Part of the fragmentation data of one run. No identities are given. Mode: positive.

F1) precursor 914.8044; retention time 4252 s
|m/z|norm. int.|
|---|---|
|312.1885|173|
|601.5910|323|
|603.6935|264|
|615.4427|619|
|617.4791|208|
|629.6830|410|
|630.7909|311|
|631.4824|202|
|661.6692|175|
|672.7270|210|
|812.9977|213|
|872.8950|197|
|897.2742|999|
|897.9578|274|

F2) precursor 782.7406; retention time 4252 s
|m/z|norm. int.|
|---|---|
|184.0457|194|
|495.5843|85|
|509.4787|409|
|523.4641|423|
|537.5851|243|
|551.5869|128|
|565.6278|235|
|599.5001|121|
|641.6205|101|
|672.9547|83|
|723.5530|999|
|763.8353|83|
|764.8027|199|
|765.8469|429|

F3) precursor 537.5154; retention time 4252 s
|m/z|norm. int.|
|---|---|
|95.0842|999|
|97.0999|388|
|98.1030|87|
|109.0996|603|
|111.1152|171|
|123.1152|285|
|135.1133|42|
|137.1305|117|
|149.0433|63|
|151.1455|63|
|239.2330|70|
|282.2753|320|
|297.2770|86|
|300.0606|54|

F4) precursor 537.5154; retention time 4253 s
|m/z|norm. int.|
|---|---|
|123.0865|60|
|137.1282|37|
|211.1436|30|
|221.2094|21|
|236.0136|26|
|239.2032|219|
|253.3047|33|
|263.3234|49|
|281.2690|112|
|289.3616|21|
|297.3180|48|
|308.3575|47|
|309.3200|27|
|537.5181|999|

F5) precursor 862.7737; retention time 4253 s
|m/z|norm. int.|
|---|---|
|95.0843|253|
|109.0997|174|
|121.0995|126|
|123.1153|114|
|135.1149|158|
|265.2490|168|
|549.4807|137|
|563.4944|999|
|565.5120|131|
|575.4941|157|
|577.5103|641|
|589.5095|716|
|591.5254|199|
|603.5255|129|

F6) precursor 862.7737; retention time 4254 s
|m/z|norm. int.|
|---|---|
|549.4883|112|
|551.7026|32|
|561.5980|68|
|563.5651|999|
|565.5966|155|
|575.5606|176|
|577.5579|681|
|589.5417|690|
|591.5704|235|
|603.6163|120|
|605.5753|35|
|617.6577|47|
|845.8162|288|

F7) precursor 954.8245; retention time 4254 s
|m/z|norm. int.|
|---|---|
|93.0686|274|
|95.0843|746|
|97.0999|307|
|109.0996|464|
|121.0993|538|
|123.1151|259|
|135.1148|463|
|265.2487|304|
|266.2525|254|
|603.5218|242|
|604.5291|511|
|605.5307|693|
|654.5431|830|
|655.5474|999|

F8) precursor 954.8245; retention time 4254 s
|m/z|norm. int.|
|---|---|
|603.6144|73|
|604.6000|162|
|605.5905|162|
|627.5822|47|
|629.6715|35|
|653.6155|81|
|654.6245|216|
|655.6231|274|
|919.8815|63|
|936.9923|194|
|937.8752|999|
|938.6101|32|

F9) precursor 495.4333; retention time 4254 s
|m/z|norm. int.|
|---|---|
|95.0843|998|
|97.0999|221|
|109.0997|817|
|111.1154|100|
|123.1152|333|
|137.1304|104|
|151.1458|35|
|165.1607|46|
|183.1715|243|
|211.2021|104|
|239.2331|102|
|383.1352|153|
|439.1959|284|
|495.4328|999|

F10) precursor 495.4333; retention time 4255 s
|m/z|norm. int.|
|---|---|
|109.0977|326|
|111.0835|89|
|123.1665|181|
|151.1953|32|
|165.1966|56|
|183.1599|699|
|211.2348|616|
|221.2593|109|
|239.1992|999|
|383.1711|73|
|439.1979|781|
|440.2294|91|

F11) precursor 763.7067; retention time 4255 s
|m/z|norm. int.|
|---|---|
|95.0843|216|
|97.0999|703|
|103.0740|88|
|109.0998|137|
|111.1154|460|
|125.1309|105|
|173.1512|80|
|184.0705|767|
|185.0742|143|
|201.1818|999|
|229.2126|484|
|257.2438|462|
|495.4339|148|
|563.5293|86|

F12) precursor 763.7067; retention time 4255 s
|m/z|norm. int.|
|---|---|
|412.3349|164|
|483.4951|211|
|495.5327|501|
|507.9048|535|
|519.6124|305|
|535.7294|103|
|563.6993|999|
|567.5577|259|
|640.5433|380|
|719.4753|487|
|720.4189|380|
|727.5050|320|
|734.8816|544|
|737.6686|557|

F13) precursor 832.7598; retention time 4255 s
|m/z|norm. int.|
|---|---|
|184.0791|999|
|421.4543|164|
|547.5048|502|
|549.5465|187|
|576.5737|974|
|579.2346|528|
|595.3992|168|
|604.7211|431|
|623.7851|200|
|706.6804|289|
|708.6459|223|
|773.3922|243|
|774.7317|265|
|814.7009|770|

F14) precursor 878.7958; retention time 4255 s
|m/z|norm. int.|
|---|---|
|95.0844|51|
|97.1000|46|
|109.0996|42|
|146.9797|92|
|184.0706|999|
|577.5104|63|
|578.5143|158|
|579.5166|148|
|604.5308|69|
|605.5335|73|
|673.6366|60|
|695.6207|46|
|819.6128|141|

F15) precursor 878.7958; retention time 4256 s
|m/z|norm. int.|
|---|---|
|537.6218|378|
|538.5712|583|
|565.6114|546|
|566.6147|999|
|577.6111|190|
|578.6060|455|
|579.5530|506|
|597.5697|77|
|604.6981|219|
|605.6739|309|
|623.4950|85|
|654.7402|91|
|819.7963|181|
|861.9031|185|

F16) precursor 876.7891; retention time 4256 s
|m/z|norm. int.|
|---|---|
|95.0843|139|
|97.0999|65|
|109.0997|95|
|121.0996|56|
|123.1152|57|
|135.1149|56|
|149.1303|33|
|239.2330|50|
|247.2383|51|
|265.2488|154|
|577.5101|999|
|603.5253|426|

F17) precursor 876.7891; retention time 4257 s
|m/z|norm. int.|
|---|---|
|549.5289|38|
|577.5472|999|
|603.5436|400|
|605.5989|32|
|859.7959|204|

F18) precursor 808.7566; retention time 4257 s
|m/z|norm. int.|
|---|---|
|287.1263|701|
|367.3149|402|
|429.1540|613|
|474.3237|196|
|486.3961|256|
|571.0612|433|
|629.1580|488|
|632.7224|260|
|636.7609|586|
|685.5797|132|
|749.4999|999|
|751.6084|412|
|790.4741|300|
|792.4146|326|

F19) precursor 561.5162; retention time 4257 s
|m/z|norm. int.|
|---|---|
|95.0844|417|
|97.1000|999|
|109.0999|304|
|111.1155|600|
|121.0995|178|
|123.1153|213|
|125.1311|144|
|135.1150|158|
|137.1307|117|
|149.1303|102|
|237.2184|71|
|263.2334|69|
|295.2583|71|
|561.5230|978|

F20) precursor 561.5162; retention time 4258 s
|m/z|norm. int.|
|---|---|
|135.1409|203|
|149.0999|176|
|179.1658|106|
|191.1229|131|
|205.2247|173|
|237.2776|101|
|245.2094|142|
|263.1972|204|
|281.2521|181|
|289.3165|439|
|295.3610|113|
|305.3112|123|
|307.3802|999|
|319.2448|187|

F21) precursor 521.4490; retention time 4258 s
|m/z|norm. int.|
|---|---|
|93.0686|102|
|95.0843|766|
|97.0999|284|
|109.0998|589|
|111.1153|186|
|121.0995|392|
|123.1152|273|
|135.1149|315|
|137.1307|121|
|149.1304|112|
|183.1714|106|
|211.2021|111|
|237.2176|107|
|521.4481|999|

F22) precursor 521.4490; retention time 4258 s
|m/z|norm. int.|
|---|---|
|120.8480|230|
|123.0544|155|
|135.0614|158|
|183.1504|370|
|197.2516|151|
|209.1535|234|
|211.1738|517|
|219.2054|268|
|265.2552|999|
|285.2355|556|
|293.1964|173|
|313.2544|423|
|321.1365|176|
|465.4897|188|

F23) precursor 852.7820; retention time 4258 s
|m/z|norm. int.|
|---|---|
|524.6090|52|
|525.5440|36|
|550.6338|37|
|551.5864|211|
|552.5894|565|
|553.5748|571|
|577.5983|216|
|578.5972|806|
|579.5739|999|
|606.6219|53|
|607.6013|70|
|793.7305|101|
|835.8934|221|

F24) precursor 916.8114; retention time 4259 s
|m/z|norm. int.|
|---|---|
|519.7166|54|
|561.7618|244|
|587.6431|173|
|589.5562|80|
|592.6207|53|
|600.6993|53|
|616.8727|106|
|634.6880|82|
|649.7634|84|
|659.8457|54|
|661.7264|89|
|788.8674|74|
|899.8700|117|
|916.7980|999|

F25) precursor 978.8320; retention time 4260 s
|m/z|norm. int.|
|---|---|
|601.6859|41|
|603.5815|94|
|629.6127|117|
|631.6125|138|
|632.6567|86|
|633.6328|87|
|651.6200|132|
|653.5449|54|
|679.5877|305|
|681.6775|57|
|943.8705|48|
|961.2655|73|
|961.9144|999|

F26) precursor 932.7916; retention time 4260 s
|m/z|norm. int.|
|---|---|
|95.0846|63|
|100.1108|461|
|184.0706|999|
|265.2466|40|
|578.5054|68|
|626.5093|51|
|627.5152|47|
|628.5258|65|
|633.5663|47|
|648.4939|69|
|649.5096|120|
|650.5096|102|
|654.5398|37|
|676.5236|86|

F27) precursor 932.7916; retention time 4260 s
|m/z|norm. int.|
|---|---|
|599.6702|241|
|601.7480|61|
|605.3048|66|
|625.5878|72|
|628.1246|131|
|647.6194|291|
|648.5667|184|
|649.5874|999|
|650.5284|203|
|675.6241|229|
|676.5389|181|
|677.6057|57|
|914.4637|65|
|916.0398|65|

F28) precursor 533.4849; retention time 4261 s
|m/z|norm. int.|
|---|---|
|95.0844|429|
|97.1000|743|
|107.0846|34|
|109.0998|320|
|111.1154|387|
|121.0997|134|
|123.1153|194|
|125.1312|65|
|135.1146|104|
|137.1308|96|
|149.1304|75|
|151.1461|43|
|209.1871|37|
|533.4865|999|

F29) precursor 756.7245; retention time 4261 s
|m/z|norm. int.|
|---|---|
|323.3716|205|
|417.4541|174|
|478.1611|219|
|487.5848|452|
|500.4900|576|
|503.5151|223|
|618.5765|423|
|628.2988|801|
|644.4924|313|
|664.7040|460|
|698.5901|598|
|722.7625|730|
|737.9193|174|
|738.7399|999|

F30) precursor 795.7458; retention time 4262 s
|m/z|norm. int.|
|---|---|
|184.0596|430|
|513.3611|774|
|553.3874|547|
|654.5114|653|
|778.9291|999|
|784.5325|493|
|789.1427|452|

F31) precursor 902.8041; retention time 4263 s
|m/z|norm. int.|
|---|---|
|95.0843|102|
|97.0999|47|
|109.0996|72|
|111.1153|35|
|121.0995|69|
|135.1149|68|
|149.1304|40|
|247.2385|55|
|265.2487|192|
|339.2842|37|
|603.5255|999|

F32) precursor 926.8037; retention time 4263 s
|m/z|norm. int.|
|---|---|
|91.0531|274|
|95.0843|492|
|105.0685|271|
|109.0998|332|
|119.0840|292|
|121.0996|274|
|133.0994|277|
|203.1764|549|
|339.2845|402|
|341.3005|371|
|577.5100|227|
|605.5416|999|
|625.5091|357|
|627.5250|374|

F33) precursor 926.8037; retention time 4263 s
|m/z|norm. int.|
|---|---|
|269.1935|36|
|287.2256|78|
|577.5760|105|
|579.5668|78|
|603.6022|115|
|605.6145|876|
|625.5785|276|
|627.5793|248|
|653.5953|159|
|891.8647|45|
|909.8125|999|

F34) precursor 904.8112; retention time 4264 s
|m/z|norm. int.|
|---|---|
|603.6959|276|
|604.6353|868|
|605.5870|999|
|887.8619|344|

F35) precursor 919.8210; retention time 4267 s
|m/z|norm. int.|
|---|---|
|577.5062|999|
|603.5634|178|
|606.6210|181|
|610.3846|132|
|616.8013|169|
|621.8369|172|
|632.7844|180|
|635.6218|270|
|652.9530|151|
|859.2241|181|
|860.0315|300|
|900.9843|268|
|902.0034|172|
|902.9174|150|

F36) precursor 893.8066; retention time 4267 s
|m/z|norm. int.|
|---|---|
|265.2106|168|
|426.4060|215|
|457.5531|195|
|527.5441|176|
|534.5257|157|
|537.6005|194|
|555.5974|450|
|563.7676|412|
|565.7087|236|
|611.6545|999|
|625.7511|202|
|637.6733|257|
|650.6284|350|
|875.8024|472|

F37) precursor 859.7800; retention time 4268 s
|m/z|norm. int.|
|---|---|
|95.0843|388|
|97.1000|216|
|109.0998|275|
|111.1151|96|
|121.0997|163|
|123.1151|186|
|135.1148|140|
|149.1305|80|
|184.0706|999|
|185.0743|235|
|186.0748|137|
|313.2694|110|
|529.4905|246|
|603.5263|262|

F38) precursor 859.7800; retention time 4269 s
|m/z|norm. int.|
|---|---|
|313.3387|32|
|529.4604|137|
|547.5543|44|
|575.7272|64|
|577.6208|185|
|585.6532|35|
|603.5742|999|
|631.6174|74|
|841.8848|183|

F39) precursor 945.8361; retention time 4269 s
|m/z|norm. int.|
|---|---|
|443.4221|187|
|577.5941|235|
|604.3730|182|
|615.8278|231|
|625.7375|182|
|649.7419|331|
|663.1117|999|
|691.8303|200|
|719.7872|166|
|732.0135|179|
|846.3632|355|
|900.2003|210|
|900.9482|265|
|928.6697|366|

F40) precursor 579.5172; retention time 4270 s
|m/z|norm. int.|
|---|---|
|93.0687|154|
|95.0844|999|
|96.0876|258|
|97.1000|398|
|107.0841|125|
|109.0998|624|
|110.1031|191|
|111.1154|125|
|121.0995|304|
|122.1028|124|
|123.1152|234|
|135.1149|260|
|136.1183|118|
|149.1303|120|

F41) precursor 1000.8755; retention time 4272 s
|m/z|norm. int.|
|---|---|
|258.1788|255|
|314.1640|330|
|425.4294|295|
|551.7516|697|
|602.4478|348|
|603.5281|585|
|620.5620|444|
|744.8319|256|
|817.8340|267|
|869.3319|271|
|942.2471|334|
|980.2898|316|
|982.0930|999|
|982.9753|340|

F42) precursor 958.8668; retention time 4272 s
|m/z|norm. int.|
|---|---|
|550.6091|32|
|606.8076|27|
|626.5609|43|
|627.6428|49|
|648.6345|48|
|649.7156|42|
|653.7562|74|
|673.5789|121|
|674.6326|122|
|676.4680|23|
|702.6704|34|
|716.4468|30|
|940.9762|113|
|958.8733|999|

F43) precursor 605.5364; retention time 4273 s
|m/z|norm. int.|
|---|---|
|93.0688|182|
|95.0844|999|
|97.1001|559|
|107.0843|166|
|109.0999|692|
|111.1155|272|
|121.0997|539|
|123.1153|303|
|135.1151|519|
|136.1185|172|
|149.1305|256|
|265.2493|315|
|266.2526|226|
|605.5385|963|

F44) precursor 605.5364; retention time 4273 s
|m/z|norm. int.|
|---|---|
|247.2010|228|
|248.2038|187|
|265.2286|999|
|266.2074|774|
|267.2105|337|
|293.2579|227|
|321.2664|260|
|322.2996|219|
|323.3004|105|
|339.3455|102|
|340.3369|158|
|341.3023|143|
|530.4349|179|
|531.5966|232|

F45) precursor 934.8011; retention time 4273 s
|m/z|norm. int.|
|---|---|
|94.1174|38|
|184.0704|999|
|311.2905|88|
|346.9439|33|
|434.7791|34|
|504.5728|33|
|620.5712|34|
|624.1041|40|
|624.5003|57|
|630.5441|105|
|632.5554|56|
|651.5178|66|
|652.5246|146|
|791.3018|35|

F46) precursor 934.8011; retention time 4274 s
|m/z|norm. int.|
|---|---|
|311.3333|54|
|589.6022|785|
|623.7089|77|
|624.6871|133|
|625.6560|87|
|626.6530|75|
|635.6688|129|
|649.6708|96|
|651.6774|528|
|652.6484|162|
|653.7124|164|
|654.6573|67|
|899.9626|46|
|917.8103|999|

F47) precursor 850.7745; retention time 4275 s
|m/z|norm. int.|
|---|---|
|549.4984|162|
|551.5253|612|
|577.5267|999|
|579.6102|163|
|605.6796|58|
|833.8634|107|

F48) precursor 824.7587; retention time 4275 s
|m/z|norm. int.|
|---|---|
|506.8149|183|
|549.7805|665|
|581.5278|999|
|806.8741|290|

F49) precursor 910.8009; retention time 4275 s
|m/z|norm. int.|
|---|---|
|92.9675|64|
|184.0705|999|
|184.9736|61|
|185.0742|123|
|210.8338|61|
|216.1025|60|
|257.0885|55|
|289.1671|62|
|304.3136|62|
|392.9683|61|
|501.3975|60|
|605.5191|76|
|725.9789|79|
|735.9726|64|

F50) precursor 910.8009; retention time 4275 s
|m/z|norm. int.|
|---|---|
|564.6100|250|
|565.6987|233|
|600.6122|303|
|601.6154|203|
|605.6533|157|
|625.5804|364|
|626.5988|734|
|627.5804|999|
|628.5104|638|
|629.6653|412|
|653.6641|205|
|655.5820|108|
|892.5969|235|
|893.7792|764|

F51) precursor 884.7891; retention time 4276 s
|m/z|norm. int.|
|---|---|
|124.9987|31|
|184.0706|999|
|185.0739|140|
|186.0755|38|

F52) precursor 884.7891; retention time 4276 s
|m/z|norm. int.|
|---|---|
|513.5714|347|
|527.5151|260|
|528.6259|215|
|547.6294|223|
|555.5479|220|
|600.5870|306|
|601.6972|532|
|602.7006|616|
|603.7635|847|
|627.5735|225|
|628.5655|586|
|629.6017|999|
|850.1084|170|
|867.9194|686|

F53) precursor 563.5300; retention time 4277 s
|m/z|norm. int.|
|---|---|
|93.0685|87|
|95.0844|624|
|97.1000|999|
|99.1159|88|
|109.0998|345|
|111.1154|601|
|121.0997|242|
|123.1152|259|
|125.1311|118|
|135.1149|261|
|149.1304|130|
|247.2385|201|
|265.2490|254|
|323.2893|169|

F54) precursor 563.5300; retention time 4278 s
|m/z|norm. int.|
|---|---|
|127.1455|100|
|151.0871|107|
|155.1548|173|
|169.1668|187|
|183.1991|99|
|225.2404|368|
|247.2553|108|
|263.3326|280|
|265.2609|221|
|281.2453|999|
|289.3225|215|
|297.3390|84|
|307.3702|477|
|323.3895|349|

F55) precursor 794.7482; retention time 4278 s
|m/z|norm. int.|
|---|---|
|183.9581|205|
|259.1869|112|
|264.3067|123|
|275.2161|82|
|440.4420|102|
|495.4409|92|
|521.5103|208|
|577.6260|108|
|607.3063|115|
|614.7285|121|
|735.4402|365|
|737.4175|89|
|776.8352|239|
|794.7560|999|

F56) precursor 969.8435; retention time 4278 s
|m/z|norm. int.|
|---|---|
|261.2509|321|
|636.5358|303|
|645.6058|306|
|653.5396|365|
|664.8093|304|
|674.6343|595|
|675.6469|347|
|684.5898|341|
|686.6256|336|
|713.8186|477|
|910.1343|442|
|951.2185|999|
|952.0673|416|
|953.0627|331|

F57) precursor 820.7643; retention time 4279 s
|m/z|norm. int.|
|---|---|
|184.0536|90|
|526.0166|61|
|548.4009|71|
|570.7784|98|
|576.5862|80|
|623.4990|121|
|626.1649|102|
|696.6775|72|
|761.6571|146|
|762.4283|122|
|788.9281|77|
|796.1924|173|
|803.8712|179|
|820.7589|999|

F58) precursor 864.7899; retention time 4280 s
|m/z|norm. int.|
|---|---|
|95.0843|410|
|97.0998|248|
|109.0997|346|
|123.1152|180|
|265.2475|136|
|311.2324|590|
|564.4984|148|
|565.5103|467|
|566.5139|999|
|577.5114|428|
|578.5135|859|
|591.5251|459|
|592.5285|953|
|606.5432|183|

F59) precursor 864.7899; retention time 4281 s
|m/z|norm. int.|
|---|---|
|213.1529|63|
|293.2590|86|
|311.1787|300|
|367.2729|59|
|509.4996|61|
|537.5787|999|
|565.6142|64|
|599.5189|76|
|609.6118|456|
|623.6492|212|
|625.6604|122|
|637.7149|52|
|741.5382|52|
|847.8683|154|

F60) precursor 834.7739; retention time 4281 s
|m/z|norm. int.|
|---|---|
|264.9504|502|
|517.5568|105|
|545.6556|361|
|578.7678|386|
|580.6376|742|
|665.4733|375|
|732.8433|480|
|776.9211|999|
|790.8938|378|
|793.3127|240|
|817.5562|374|

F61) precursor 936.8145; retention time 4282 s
|m/z|norm. int.|
|---|---|
|95.0844|107|
|123.1014|79|
|184.0705|999|
|185.0731|98|
|230.9620|95|
|274.7230|92|
|313.2496|201|
|314.2513|173|
|502.9838|92|
|654.4497|82|
|654.5061|80|
|773.5857|83|
|898.7606|95|
|924.1218|90|

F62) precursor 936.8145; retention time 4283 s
|m/z|norm. int.|
|---|---|
|590.5935|297|
|591.5934|226|
|624.5348|134|
|625.6286|152|
|626.5008|159|
|650.6042|140|
|651.5847|319|
|652.5779|500|
|653.5955|628|
|654.6776|293|
|655.6518|220|
|679.6584|165|
|918.4518|209|
|919.7760|999|

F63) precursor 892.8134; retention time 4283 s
|m/z|norm. int.|
|---|---|
|95.0844|373|
|109.0998|326|
|265.2488|215|
|311.2321|531|
|312.2352|254|
|578.5148|353|
|579.5156|410|
|591.5256|293|
|592.5281|926|
|593.5310|999|
|604.5275|209|
|605.5313|286|
|618.5435|293|
|619.5489|308|

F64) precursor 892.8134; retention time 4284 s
|m/z|norm. int.|
|---|---|
|311.3254|243|
|312.3104|143|
|535.6251|99|
|563.6122|533|
|564.5762|999|
|565.5295|149|
|578.6448|127|
|579.6143|104|
|592.6468|94|
|609.6736|164|
|610.5374|296|
|650.5759|143|
|874.8600|210|
|875.8749|203|

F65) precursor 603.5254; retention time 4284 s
|m/z|norm. int.|
|---|---|
|93.0688|152|
|95.0844|794|
|97.1000|359|
|107.0842|165|
|109.0999|549|
|111.1155|162|
|121.0996|443|
|123.1153|274|
|135.1150|412|
|137.1307|117|
|149.1304|222|
|247.2387|155|
|265.2491|281|
|603.5259|999|

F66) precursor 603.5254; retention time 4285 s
|m/z|norm. int.|
|---|---|
|135.0222|124|
|245.1901|119|
|247.2150|233|
|263.2194|223|
|265.2189|999|
|313.2688|269|
|319.2580|369|
|320.3471|90|
|321.2806|207|
|339.3014|625|
|341.3071|250|
|347.3076|130|
|529.5508|242|
|547.5652|91|

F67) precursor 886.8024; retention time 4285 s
|m/z|norm. int.|
|---|---|
|95.0842|250|
|97.0998|88|
|109.0997|139|
|123.1149|101|
|184.0704|999|
|289.2486|101|
|290.2521|70|
|527.4753|65|
|528.4777|104|
|545.4834|82|
|546.4888|136|
|556.5099|91|
|574.5187|100|
|602.5141|77|

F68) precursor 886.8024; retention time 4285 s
|m/z|norm. int.|
|---|---|
|527.5524|98|
|528.5090|80|
|545.6244|69|
|556.5769|97|
|590.5972|65|
|601.6763|488|
|602.5877|999|
|603.8088|205|
|604.6925|295|
|629.6265|344|
|630.6236|573|
|646.6389|72|
|788.6506|77|
|868.7720|778|

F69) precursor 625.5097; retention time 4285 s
|m/z|norm. int.|
|---|---|
|91.0531|758|
|93.0687|550|
|95.0843|999|
|97.0999|250|
|105.0684|591|
|107.0841|351|
|109.0998|486|
|117.0683|314|
|119.0840|559|
|121.0995|569|
|131.0838|364|
|133.0991|340|
|135.1149|356|
|339.2845|252|

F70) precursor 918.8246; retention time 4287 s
|m/z|norm. int.|
|---|---|
|95.0843|375|
|97.0999|152|
|109.0997|296|
|121.0993|210|
|135.1150|215|
|265.2487|238|
|266.2523|167|
|603.5256|152|
|604.5294|468|
|605.5316|559|
|617.5389|219|
|618.5436|999|
|619.5473|974|
|633.5608|156|

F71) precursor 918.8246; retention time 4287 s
|m/z|norm. int.|
|---|---|
|564.9860|81|
|589.5883|217|
|590.5864|286|
|591.6456|261|
|603.8569|136|
|604.6928|583|
|605.6871|633|
|617.7798|125|
|618.6235|817|
|619.6567|808|
|633.7729|260|
|637.9162|87|
|900.7473|298|
|901.8555|999|

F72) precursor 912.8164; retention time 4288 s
|m/z|norm. int.|
|---|---|
|95.0844|408|
|97.0999|181|
|109.0998|282|
|123.1151|233|
|135.1145|152|
|184.0707|999|
|289.2486|418|
|290.2516|213|
|341.3017|187|
|554.4938|182|
|572.5043|181|
|627.5253|287|
|628.5295|549|
|656.5610|212|

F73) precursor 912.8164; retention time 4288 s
|m/z|norm. int.|
|---|---|
|554.5758|79|
|574.4125|75|
|600.5819|69|
|602.5728|114|
|606.6818|102|
|627.5417|297|
|628.5967|832|
|629.5813|253|
|630.5889|485|
|631.6873|79|
|655.6782|125|
|656.6722|321|
|894.8324|999|
|895.8743|340|

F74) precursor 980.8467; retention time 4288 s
|m/z|norm. int.|
|---|---|
|95.0843|649|
|97.0999|251|
|107.0842|218|
|109.0997|430|
|121.0995|473|
|123.1153|235|
|135.1149|395|
|149.1303|247|
|265.2489|340|
|603.5260|576|
|631.5562|305|
|653.5397|278|
|681.5715|999|
|683.5884|354|

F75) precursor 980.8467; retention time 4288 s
|m/z|norm. int.|
|---|---|
|603.5883|146|
|627.5897|35|
|631.6840|95|
|633.6086|49|
|634.6805|50|
|653.6173|91|
|655.5902|44|
|657.7094|79|
|681.7520|380|
|683.5518|107|
|945.9065|84|
|962.0966|61|
|963.1752|76|
|963.9880|999|

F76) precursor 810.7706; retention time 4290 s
|m/z|norm. int.|
|---|---|
|184.0649|334|
|461.3848|195|
|504.4544|160|
|536.5740|146|
|557.5614|175|
|630.7649|553|
|739.9432|221|
|750.5758|273|
|751.6266|831|
|774.9719|161|
|781.7395|138|
|782.7234|162|
|792.7332|946|
|793.6746|999|

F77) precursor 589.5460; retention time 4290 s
|m/z|norm. int.|
|---|---|
|93.0687|88|
|95.0843|488|
|97.1000|999|
|107.0841|79|
|109.0998|328|
|111.1153|475|
|121.0995|292|
|123.1152|153|
|125.1308|103|
|135.1149|254|
|137.1305|78|
|149.1302|129|
|251.2333|68|
|265.2489|103|

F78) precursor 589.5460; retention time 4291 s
|m/z|norm. int.|
|---|---|
|135.0399|183|
|151.1542|114|
|165.1268|113|
|177.1862|103|
|205.2341|102|
|247.2669|165|
|251.2254|420|
|265.2406|692|
|289.3214|308|
|307.3379|999|
|321.2800|231|
|325.3243|117|
|339.3311|313|
|515.6274|247|

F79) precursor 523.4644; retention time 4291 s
|m/z|norm. int.|
|---|---|
|95.0843|537|
|97.0999|162|
|109.0997|373|
|111.1153|116|
|123.1151|254|
|125.1307|19|
|137.1305|113|
|151.1458|39|
|165.1611|17|
|193.1916|29|
|211.2021|205|
|221.2231|21|
|239.2334|138|
|523.4638|999|

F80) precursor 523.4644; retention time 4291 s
|m/z|norm. int.|
|---|---|
|111.1131|13|
|121.0355|8|
|123.1104|35|
|125.1447|21|
|137.0940|7|
|193.2277|31|
|211.1258|222|
|239.2695|175|
|257.3161|16|
|297.3277|12|
|505.5866|15|
|513.9496|11|
|523.4713|999|

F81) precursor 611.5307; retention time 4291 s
|m/z|norm. int.|
|---|---|
|91.0530|108|
|93.0686|114|
|95.0843|240|
|97.1000|379|
|109.0995|176|
|111.1155|181|
|119.0839|138|
|121.0999|171|
|133.0992|130|
|135.1151|110|
|295.2378|168|
|313.2484|185|
|356.0661|123|
|611.5322|999|

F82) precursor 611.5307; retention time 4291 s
|m/z|norm. int.|
|---|---|
|175.1575|219|
|177.0795|162|
|225.2112|436|
|267.2518|197|
|293.2299|218|
|295.1873|917|
|311.2455|196|
|327.3424|150|
|369.3285|999|
|371.2601|257|
|539.0187|321|
|583.5905|164|
|592.7746|174|
|611.5303|887|

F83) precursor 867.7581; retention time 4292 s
|m/z|norm. int.|
|---|---|
|95.0843|209|
|109.0997|183|
|119.0841|102|
|121.0995|99|
|131.0837|195|
|133.0995|119|
|145.0993|165|
|159.1147|156|
|173.1301|127|
|201.1608|279|
|203.1765|117|
|215.1763|226|
|295.2379|145|
|313.2480|999|

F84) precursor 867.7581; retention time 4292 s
|m/z|norm. int.|
|---|---|
|313.2932|218|
|369.3666|115|
|537.5828|999|
|563.7162|212|
|585.5825|44|
|611.6716|770|
|613.7549|31|
|625.5945|253|
|627.6349|168|
|849.3557|52|
|850.0211|160|

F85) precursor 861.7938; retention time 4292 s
|m/z|norm. int.|
|---|---|
|184.0704|999|
|185.0730|218|
|186.0742|109|
|195.1993|57|
|213.9798|66|
|280.0511|62|
|336.8328|55|
|347.7025|60|
|499.9108|55|
|540.8652|68|
|611.0388|60|
|638.9664|60|
|684.5692|63|
|750.2567|58|

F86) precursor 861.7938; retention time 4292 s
|m/z|norm. int.|
|---|---|
|319.2579|496|
|501.5649|716|
|520.7169|382|
|561.3713|389|
|576.7578|342|
|579.5804|607|
|590.6049|339|
|604.2473|716|
|637.5433|585|
|801.3427|613|
|805.9652|350|
|838.0118|664|
|843.8281|725|
|845.1293|999|

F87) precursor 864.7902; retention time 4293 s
|m/z|norm. int.|
|---|---|
|95.0842|247|
|97.0998|149|
|109.0996|201|
|111.1152|68|
|123.1152|137|
|239.2331|159|
|265.2491|86|
|551.4939|257|
|563.4947|345|
|565.5106|681|
|577.5103|551|
|579.5267|220|
|591.5245|999|
|605.5384|123|

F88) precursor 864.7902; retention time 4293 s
|m/z|norm. int.|
|---|---|
|537.5712|31|
|549.5603|35|
|551.5514|306|
|563.5453|442|
|565.5596|810|
|577.6071|672|
|579.6096|328|
|591.6874|999|
|593.5404|37|
|605.5709|106|
|619.7146|43|
|847.8090|193|

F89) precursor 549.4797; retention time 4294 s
|m/z|norm. int.|
|---|---|
|95.0843|882|
|97.0999|358|
|107.0841|111|
|109.0997|588|
|111.1153|187|
|121.0995|343|
|123.1152|297|
|135.1148|365|
|137.1305|173|
|149.1303|167|
|211.2026|116|
|237.2177|119|
|265.2487|105|
|549.4794|999|

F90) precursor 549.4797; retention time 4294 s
|m/z|norm. int.|
|---|---|
|123.0424|169|
|135.0721|116|
|137.1217|136|
|211.2255|515|
|219.1362|330|
|237.2312|999|
|239.2074|470|
|247.1895|170|
|265.2401|919|
|293.2719|234|
|313.2835|388|
|321.2918|241|
|475.5801|230|
|493.4644|124|

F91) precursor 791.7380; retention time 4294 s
|m/z|norm. int.|
|---|---|
|95.0843|210|
|97.0999|597|
|103.0740|67|
|109.0997|102|
|111.1152|310|
|164.1863|66|
|184.0704|242|
|201.8696|64|
|229.2130|999|
|257.2436|574|
|274.3025|64|
|523.4716|71|
|535.5018|67|
|563.5233|141|

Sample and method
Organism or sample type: Homo sapiens
Mass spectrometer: LTQ Orbitrap Velos
Material: cultured lung cells, lipid extract
Time: 24 h
Strain: Calu-3
Method: lipidomics LC-MS/MS, positive mode, C18 column, LTQ Orbitrap Velos
Treatment: pandemic H1N1 influenza virus (Cal04)
Extract: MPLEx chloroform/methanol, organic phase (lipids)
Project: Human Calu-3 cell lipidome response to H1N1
